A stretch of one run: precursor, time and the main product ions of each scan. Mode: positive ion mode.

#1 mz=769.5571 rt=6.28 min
124.9955 2.37
184.0719 19.86
502.3221 3.80
575.5032 11.19
597.4839 15.41
597.5165 2.07
721.4785 33.45
758.5717 100.00
769.5521 6.39

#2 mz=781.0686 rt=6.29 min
146.9812 10.89
575.5024 23.49
597.4853 80.20
721.4760 100.00
722.5142 3.22
778.0313 9.93

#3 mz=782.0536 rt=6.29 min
146.9814 9.38
184.0725 22.89
576.5084 21.85
597.4830 15.85
598.4861 84.72
721.4758 14.37
722.4796 100.00
758.5661 18.98
780.5469 29.19
782.0522 12.09

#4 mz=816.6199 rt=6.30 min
184.0735 13.24
758.5680 100.00
816.6199 14.95

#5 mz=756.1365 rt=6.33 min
184.0725 100.00
351.1552 15.35
365.1475 39.13
697.5804 21.62

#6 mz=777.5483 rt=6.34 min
355.0661 5.45
356.0687 4.52
372.1015 3.19
478.3231 8.13
502.3280 13.89
575.4985 4.76
649.4247 5.47
664.2629 2.77
758.5584 2.84
777.5418 100.00

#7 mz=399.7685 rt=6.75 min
86.0963 16.18
173.0982 4.59
199.0686 14.77
299.1540 42.22
321.2119 100.00
339.2177 32.12
381.3196 27.24

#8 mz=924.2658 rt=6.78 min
281.0518 8.48
341.0190 12.19
355.0709 41.06
371.1021 39.60
429.0893 33.35
445.1207 24.45
503.1072 6.02
519.1382 4.52
889.2318 19.42
924.2688 100.00

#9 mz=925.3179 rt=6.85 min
341.0172 27.75
355.0700 100.00
356.0712 63.36
371.1008 88.77
372.1013 61.37
429.0873 64.71
430.0895 60.06
445.1191 47.62
446.1193 46.55
890.2288 77.33

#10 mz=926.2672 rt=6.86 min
355.0697 12.11
356.0695 5.46
357.0691 7.93
371.1011 11.08
373.0997 7.34
429.0877 7.98
431.0871 7.40
445.1203 5.87
891.2299 11.41
926.2636 100.00

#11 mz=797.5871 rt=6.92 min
184.0730 29.54
502.3088 4.44
603.5303 9.10
609.5536 6.84
625.5141 17.68
651.5292 4.04
738.5140 4.30
749.5067 11.92
786.5955 100.00
797.5875 15.33

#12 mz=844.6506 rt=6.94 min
184.0719 16.96
784.0590 3.32
786.5984 100.00
844.6462 17.24

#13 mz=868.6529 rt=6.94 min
184.0734 8.64
502.3218 2.02
506.3515 2.32
625.5180 2.90
786.6107 2.17
808.5769 12.01
808.6141 2.44
810.5985 100.00
868.6404 10.68

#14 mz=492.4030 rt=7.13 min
60.0835 2.54
102.1286 100.00
251.0426 8.42
307.1068 9.77
363.1742 26.29
387.9442 3.69
419.2340 14.93
475.2951 33.03
492.4031 28.88

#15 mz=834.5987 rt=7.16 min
184.0726 2.23
281.0490 2.98
355.0692 7.48
371.1000 7.44
429.0860 3.86
445.1217 4.40
651.5305 8.95
774.4351 1.91
775.5223 13.00
834.5950 100.00

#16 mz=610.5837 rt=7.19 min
59.0625 26.59
264.2662 4.87
266.9976 1.69
355.0738 7.59
534.5385 2.40
590.5516 3.36
592.3432 1.68
592.5734 1.68
608.6165 5.11
610.5883 100.00

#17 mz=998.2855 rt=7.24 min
281.0508 8.11
341.0171 9.17
355.0701 30.25
371.1013 31.52
429.0882 24.67
445.1198 21.56
503.1065 12.44
519.1370 4.46
963.2486 17.80
998.2858 100.00

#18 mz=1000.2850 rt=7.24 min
355.0697 16.26
357.0688 8.17
371.1014 17.29
372.1018 8.48
373.0987 9.34
429.0881 10.76
431.0876 8.17
445.1194 9.24
965.2487 17.26
1000.2853 100.00

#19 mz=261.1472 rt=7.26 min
98.9771 100.00
99.9804 29.10
140.0015 22.14
141.0065 19.35
141.0439 17.29
158.9999 15.73
159.0293 16.61
159.9996 22.80
177.0437 19.37
220.0538 37.01

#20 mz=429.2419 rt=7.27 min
89.1171 7.01
214.9988 5.44
341.0132 27.42
429.2441 100.00

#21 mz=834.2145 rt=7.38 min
223.0630 3.63
266.9985 3.59
281.0510 7.60
297.0836 2.83
341.0174 9.52
355.0704 34.30
371.0999 39.09
429.0876 17.60
445.1193 23.19
834.2157 100.00

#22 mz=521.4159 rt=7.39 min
184.0619 0.83
185.0474 12.89
353.2298 3.45
353.2428 11.49
521.4190 100.00

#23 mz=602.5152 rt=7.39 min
88.0809 2.37
88.1127 100.00
602.5184 92.97

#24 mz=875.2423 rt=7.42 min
59.0622 9.64
59.0764 1.68
575.4991 6.98
577.5256 4.37
601.5130 4.46
601.5377 4.16
603.5517 1.79
689.6544 4.77
813.2593 3.11
875.2513 100.00

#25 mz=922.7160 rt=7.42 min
143.0175 3.97
279.1551 3.41
329.2158 26.66
391.2828 7.50
515.4136 100.00
532.3980 2.52
532.4397 63.77
862.5557 5.14

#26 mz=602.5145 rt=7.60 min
88.0781 3.97
88.1131 88.92
299.0131 5.49
413.2794 10.75
427.2975 4.38
440.1756 6.66
542.1510 3.08
602.5166 100.00

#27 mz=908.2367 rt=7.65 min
281.0506 4.41
297.0834 2.30
341.0189 6.95
355.0694 25.85
371.1000 26.05
429.0873 13.24
445.1195 16.80
503.1109 2.47
519.1409 3.04
908.2360 100.00

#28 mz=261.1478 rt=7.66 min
98.9764 100.00
116.9907 49.20
117.0006 6.56
139.9973 14.36
140.0069 14.36
141.0060 21.61
158.9961 11.47
159.0491 61.21
160.0341 15.35

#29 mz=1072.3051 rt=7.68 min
281.0514 7.51
341.0176 8.18
355.0698 30.64
371.1010 31.93
429.0883 22.30
445.1193 23.62
503.1062 11.55
519.1383 4.51
1037.2697 22.53
1072.3031 100.00

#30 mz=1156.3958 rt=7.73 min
100.1160 2.98
102.1288 16.28
537.3980 3.07
650.1172 1.69
765.5623 1.83
990.1387 2.08
1094.5156 2.92
1096.2393 5.11
1121.3201 2.96
1156.3909 100.00

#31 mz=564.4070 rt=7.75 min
104.9967 9.48
120.9790 34.67
173.0809 9.89
174.9863 18.74
273.1876 25.81
361.1885 100.00
486.0680 10.20
504.2223 10.39
547.3834 98.10
564.4081 16.48

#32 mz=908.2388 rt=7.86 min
281.0509 6.57
297.0820 2.74
341.0178 8.12
355.0699 27.44
371.1010 29.05
429.0890 14.33
445.1193 20.52
503.1073 2.81
519.1392 3.81
908.2369 100.00

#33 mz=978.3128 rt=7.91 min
88.1134 27.05
587.5475 6.12
916.1007 1.27
918.1010 3.82
959.7177 3.91
978.3157 100.00

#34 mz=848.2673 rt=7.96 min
266.9948 3.87
281.0531 7.69
297.0840 2.68
341.0191 10.93
355.0706 39.87
371.1018 43.63
429.0857 20.23
445.1219 25.61
503.1056 5.15
848.2693 100.00

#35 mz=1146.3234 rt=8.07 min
281.0511 4.61
341.0175 5.09
355.0703 20.87
371.1017 21.66
429.0886 18.48
445.1201 16.42
503.1070 6.89
519.1379 3.41
1111.2874 20.08
1146.3229 100.00

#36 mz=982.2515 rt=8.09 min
266.9962 3.38
281.0549 3.11
341.0153 7.58
355.0714 19.03
355.0875 2.62
359.0222 2.84
371.0978 23.10
429.0907 9.09
445.1147 19.35
982.2595 100.00

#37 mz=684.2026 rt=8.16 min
207.0309 1.98
221.0850 5.97
266.9990 1.93
281.0525 4.17
341.0174 18.30
355.0688 15.03
359.0256 4.78
400.9863 2.64
429.0876 32.13
684.1993 100.00

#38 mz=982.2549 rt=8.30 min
281.0518 4.42
297.0830 2.20
341.0187 5.30
355.0703 19.70
371.1021 20.89
429.0898 11.07
445.1199 15.27
503.1068 2.33
519.1379 2.87
982.2557 100.00

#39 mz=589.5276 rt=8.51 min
59.0628 31.84
199.1252 1.44
398.2971 4.06
413.2762 5.17
424.9793 6.29
470.3532 7.72
589.5275 100.00

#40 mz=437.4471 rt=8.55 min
88.1138 13.71
149.0230 38.23
150.0264 11.38
256.9653 100.00
274.9734 40.94
316.9951 24.11
377.1701 10.31
392.2878 43.63
420.3257 9.80
437.4522 11.66

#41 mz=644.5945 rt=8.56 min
483.3806 0.54
644.5927 100.00

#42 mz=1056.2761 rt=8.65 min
281.0522 3.15
297.0818 1.29
341.0180 3.65
355.0692 16.33
371.0994 20.83
429.0892 8.84
445.1192 12.54
503.1065 2.01
519.1376 2.87
1056.2736 100.00

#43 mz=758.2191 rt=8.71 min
221.0838 3.42
281.0506 14.34
299.0606 4.58
341.0186 7.96
355.0691 4.99
359.0250 1.40
415.0343 6.10
429.0899 9.39
503.1062 14.27
758.2199 100.00

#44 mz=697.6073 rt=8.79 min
59.0626 12.74
370.3564 13.29
582.5377 32.01
583.4568 8.01
600.4688 36.57
617.2332 5.49
637.2955 5.58
637.3336 6.98
680.4281 14.42
697.5988 100.00

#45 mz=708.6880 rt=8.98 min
59.0621 59.83
409.3317 22.49
411.3678 28.20
413.2573 45.19
435.3496 26.09
495.2674 43.30
575.4984 100.00
607.4127 27.41
673.5410 50.50
673.5685 36.07

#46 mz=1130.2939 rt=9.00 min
281.0508 2.40
297.0821 0.74
341.0179 2.62
355.0697 10.85
371.1010 14.48
429.0879 6.86
445.1193 10.42
503.1095 1.56
519.1342 1.95
1130.2886 100.00

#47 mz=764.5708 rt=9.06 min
102.1291 16.74
579.5319 11.50
624.2420 1.11
677.3696 0.58
704.1944 0.59
729.3792 0.90
764.5688 100.00

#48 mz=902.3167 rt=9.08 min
88.1129 70.12
813.3784 3.42
902.3163 100.00

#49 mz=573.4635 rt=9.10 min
59.0640 47.39
182.1909 9.93
183.1888 11.71
453.1830 2.76
573.4692 100.00

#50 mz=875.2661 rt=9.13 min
59.0627 8.15
230.2430 10.44
575.4682 7.54
575.5088 9.43
577.4963 5.67
577.5292 11.80
587.0625 5.71
601.5222 7.71
689.6613 10.32
875.2639 100.00

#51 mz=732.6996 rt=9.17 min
88.1135 16.71
207.0331 1.65
223.0605 1.22
225.0626 1.72
355.0721 1.75
357.0638 1.45
371.1026 1.53
373.1116 1.27
715.4291 1.61
732.6977 100.00

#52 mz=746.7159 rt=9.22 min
102.1288 23.35
184.0707 1.31
668.4826 3.85
686.4490 2.93
711.6202 0.79
746.7101 100.00

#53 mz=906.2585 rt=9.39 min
221.0842 3.30
281.0505 3.51
295.1026 1.32
341.0184 4.52
355.0696 13.42
415.0371 1.21
429.0885 18.91
503.1069 1.77
889.2285 1.33
906.2578 100.00

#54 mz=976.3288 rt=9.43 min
88.1133 32.30
861.6390 1.76
896.3480 1.19
976.3415 100.00

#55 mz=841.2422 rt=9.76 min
223.0628 17.10
281.0523 36.55
297.0804 14.04
341.0168 24.80
355.0695 100.00
371.1029 83.15
429.0910 35.57
445.1175 38.55
775.5377 18.40
841.2432 86.23

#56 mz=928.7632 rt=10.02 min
291.2292 9.77
347.2595 2.97
593.2612 3.44
603.4955 8.64
655.4897 4.82
831.5388 4.83
835.5115 4.20
863.5873 7.57
893.6299 6.35
911.7271 100.00

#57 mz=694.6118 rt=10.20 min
153.0925 5.01
247.2414 3.16
393.3235 2.93
457.3688 6.10
485.3936 6.52
553.4622 3.73
579.5328 100.00
677.5077 5.50
677.5837 19.81
694.6078 66.60

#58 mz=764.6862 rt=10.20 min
88.1132 32.64
102.1277 100.00
579.5282 87.15
764.6900 95.55

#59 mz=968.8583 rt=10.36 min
88.0773 2.93
88.1133 21.97
930.6870 2.66
951.7340 0.90
968.8599 100.00

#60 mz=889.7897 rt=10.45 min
59.0633 7.65
265.2527 2.27
337.2806 3.29
575.5043 41.19
577.5162 37.26
601.5175 46.66
603.5248 3.17
603.5522 4.64
607.5266 1.96
889.7885 100.00

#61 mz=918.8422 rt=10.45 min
59.0637 1.10
88.1137 15.04
575.4849 0.93
603.5441 1.90
918.8390 100.00

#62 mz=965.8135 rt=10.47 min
59.0627 3.21
59.0784 2.16
879.7375 9.82
880.7403 100.00
905.7126 2.53
905.7556 8.44
921.6544 4.09
921.6924 3.41
965.8153 73.85

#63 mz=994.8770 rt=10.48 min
88.1127 17.88
551.4971 1.11
909.7965 2.86
956.7279 7.34
976.6494 2.96
994.8682 100.00

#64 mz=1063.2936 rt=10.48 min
281.0483 16.78
341.0168 6.46
341.0315 6.90
355.0667 56.30
359.0262 8.13
371.0993 41.16
429.0876 30.62
445.1166 26.98
519.1439 6.70
1063.3027 100.00

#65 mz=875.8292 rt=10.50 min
575.5020 48.87
576.5063 92.07
577.5181 46.47
578.5221 81.23
601.5182 46.28
602.5214 100.00
603.5349 3.97
604.5381 10.27
840.7493 3.48
858.7609 19.43

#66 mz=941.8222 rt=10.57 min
59.0638 4.38
719.5867 3.88
856.7446 12.20
859.7339 1.62
881.5726 4.93
881.6860 1.77
881.7325 1.77
892.5572 3.18
905.7202 4.10
941.8241 100.00

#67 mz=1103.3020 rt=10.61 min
341.0273 6.95
355.0660 14.94
356.0740 11.41
371.1007 15.01
372.1017 8.56
445.1210 13.89
1021.5885 6.87
1025.8138 6.88
1067.7063 7.03
1103.3024 100.00

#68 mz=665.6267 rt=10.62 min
147.1178 2.58
161.1330 3.13
175.1513 2.29
367.3396 2.10
369.3514 71.04
370.3556 100.00
648.5323 2.49
648.5568 2.37

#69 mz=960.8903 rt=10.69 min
102.1280 33.94
655.5023 4.90
691.4920 4.20
691.5291 5.04
725.5666 6.45
925.7807 52.91
943.6366 4.41
943.7963 100.00
943.8566 7.35
957.7159 5.93

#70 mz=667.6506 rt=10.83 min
147.1165 2.74
161.1320 3.52
369.3519 72.51
370.3553 100.00

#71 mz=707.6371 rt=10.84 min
59.0622 87.95
59.0842 5.65
374.1380 4.74
707.6320 100.00

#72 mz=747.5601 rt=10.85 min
147.1172 2.64
201.1692 1.33
215.1754 2.37
243.2173 2.24
257.2302 2.82
319.1957 19.62
337.2076 6.95
369.3493 23.75
379.2135 12.46
747.5573 100.00

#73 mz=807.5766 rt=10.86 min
319.1942 13.11
337.2035 2.97
369.3537 22.71
379.2130 10.26
747.5585 100.00
807.5718 13.95

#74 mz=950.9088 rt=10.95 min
102.1280 35.67
579.5272 18.87
599.4973 1.41
879.7318 14.93
879.8034 0.85
890.5696 2.58
915.7822 1.74
933.7688 12.96
933.8187 0.88
950.9039 100.00

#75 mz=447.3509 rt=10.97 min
149.0245 100.00
264.9546 23.45
308.9977 18.99
326.9644 26.05
327.0211 45.58
341.0284 59.86
342.9781 26.68
365.1410 79.15
387.2076 35.42
429.0916 22.38

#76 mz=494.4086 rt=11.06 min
60.0814 6.21
88.1078 6.90
102.1294 100.00
103.1325 42.82
494.4092 30.35

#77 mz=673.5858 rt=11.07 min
673.1663 20.74
673.4849 20.74
673.5344 15.55
673.5513 5.18
673.5865 100.00
673.6379 15.55

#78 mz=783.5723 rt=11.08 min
135.1240 2.60
161.1300 3.79
313.1993 4.95
355.2254 15.82
369.3495 88.72
723.5347 10.53
723.5660 38.65
741.5630 28.44
759.5773 6.17
783.5825 100.00

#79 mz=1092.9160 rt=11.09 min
757.5338 15.69
775.5458 7.44
961.8101 8.62
997.7916 66.99
1027.8389 100.00
1039.8448 6.51
1045.8412 4.76
1057.8424 11.26
1057.8868 54.98
1092.9156 86.43

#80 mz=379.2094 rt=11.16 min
149.0221 71.19
172.9410 32.50
214.9536 100.00
232.9614 34.69
256.9679 58.64
256.9937 31.69
258.9568 46.14
275.0009 29.52
276.9649 69.09
318.9727 31.79

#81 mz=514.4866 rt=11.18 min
59.0619 6.46
88.1135 100.00
102.1289 10.86
369.1924 7.18
394.1614 12.99
454.1081 15.93
454.1999 9.96
497.4128 16.67
497.4547 21.89
514.4825 99.61

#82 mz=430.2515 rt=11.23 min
88.1136 100.00
102.1293 8.31
279.1274 5.00
323.1656 5.38
333.2990 12.96
345.1473 8.33
395.2404 11.89
395.2979 13.38
413.2957 12.92
430.2539 77.54

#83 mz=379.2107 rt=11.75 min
149.0223 47.14
172.9417 10.81
214.9528 100.00
232.9610 22.58
256.9636 28.98
256.9977 15.81
258.9637 44.97
275.0129 24.54
300.8902 22.80
319.0000 26.42

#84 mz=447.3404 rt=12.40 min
149.0242 100.00
282.9632 8.44
333.2995 18.31
342.9756 12.38
345.0134 18.63
365.1330 92.63
387.1189 13.16
387.2008 19.74
430.2914 6.93
447.3427 88.38

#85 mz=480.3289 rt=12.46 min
88.1131 100.00
89.1161 32.81
102.1294 6.65
223.0628 8.33
281.0523 7.91
297.0796 5.67
355.0611 6.47
372.9701 5.52
445.3729 5.13
480.3345 10.03

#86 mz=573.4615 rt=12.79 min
59.0632 24.07
88.1124 4.17
182.1888 6.34
183.1905 3.53
253.9794 4.16
415.2743 6.92
513.1760 2.37
513.2213 4.14
573.4653 100.00

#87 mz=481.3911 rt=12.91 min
88.1133 100.00
89.1158 33.37
102.1276 14.29
257.0014 37.78
275.0126 20.32
316.9048 20.98
413.2600 22.04
420.9753 31.91
464.3787 18.28
481.3969 42.40

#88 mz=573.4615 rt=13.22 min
59.0626 28.32
88.1158 1.54
182.1896 6.63
413.2622 2.22
414.2641 2.22
471.1959 3.56
513.1772 3.71
513.2347 1.24
573.4637 100.00

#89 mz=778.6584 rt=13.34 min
221.0475 11.10
237.0436 9.83
253.0383 4.14
473.3299 15.70
491.3378 20.46
725.6089 4.63
731.5797 5.58
743.6191 100.00
761.6259 24.26
778.6566 82.76

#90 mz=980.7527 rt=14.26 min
291.2316 8.74
655.4935 10.27
963.7262 100.00
980.7518 25.85

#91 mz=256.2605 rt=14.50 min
59.0512 10.30
105.0340 42.24
113.9514 28.32
133.0859 8.89
154.9769 42.63
163.0755 100.00
195.9544 12.78
239.1278 29.35
239.1475 57.57
256.2628 91.80

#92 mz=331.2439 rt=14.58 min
91.0554 72.05
92.0587 47.70
149.0235 84.60
150.0264 67.32
205.0832 20.53
206.0887 32.26
230.2517 14.51
295.2283 39.41
296.2285 17.28
314.1467 100.00

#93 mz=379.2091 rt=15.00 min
149.0227 60.84
172.9437 26.44
214.9539 100.00
256.9661 22.42
256.9966 14.01
258.9640 61.91
275.0111 14.50
318.9198 21.86
319.0030 21.86
379.2117 37.45

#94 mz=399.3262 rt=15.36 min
199.0717 4.27
256.9645 18.71
299.1651 5.77
338.9667 43.19
339.1516 4.80
353.3186 4.12
356.9785 7.88
381.3134 22.80
382.3724 4.08
399.3240 100.00

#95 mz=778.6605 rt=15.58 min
221.0467 9.70
237.0427 8.54
239.0583 3.57
473.3273 13.64
479.3039 4.27
491.3399 19.58
725.6068 5.53
743.6208 100.00
761.6294 25.93
778.6599 68.80

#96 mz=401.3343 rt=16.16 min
59.0627 16.21
88.1130 100.00
89.1170 25.67
280.9389 18.60
289.0655 51.90
296.9597 19.13
341.0017 18.45
341.0939 48.15
365.3094 21.21
383.3287 28.26

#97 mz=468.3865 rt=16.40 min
88.1140 55.54
283.1812 49.76
354.8691 20.90
363.9284 7.05
468.3834 100.00

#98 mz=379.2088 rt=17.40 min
149.0238 26.71
172.9438 11.85
214.9533 100.00
232.9624 18.66
256.9618 14.44
256.9973 19.60
258.9666 48.66
275.0078 19.20
318.8950 9.19
379.2067 20.04

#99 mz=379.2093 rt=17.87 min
149.0231 88.38
214.9541 100.00
249.0761 35.16
258.8665 49.27
274.9812 36.94
276.8755 41.70
280.8774 34.99
300.8977 38.62
318.9222 79.54
379.2104 97.61

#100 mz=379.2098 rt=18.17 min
149.0215 8.16
154.9314 9.10
172.9439 13.88
214.9539 100.00
232.9633 20.41
256.9637 30.64
258.9583 17.48
274.9748 10.91
275.0093 12.99
276.9571 8.17

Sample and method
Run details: run type: pooled QC
Study: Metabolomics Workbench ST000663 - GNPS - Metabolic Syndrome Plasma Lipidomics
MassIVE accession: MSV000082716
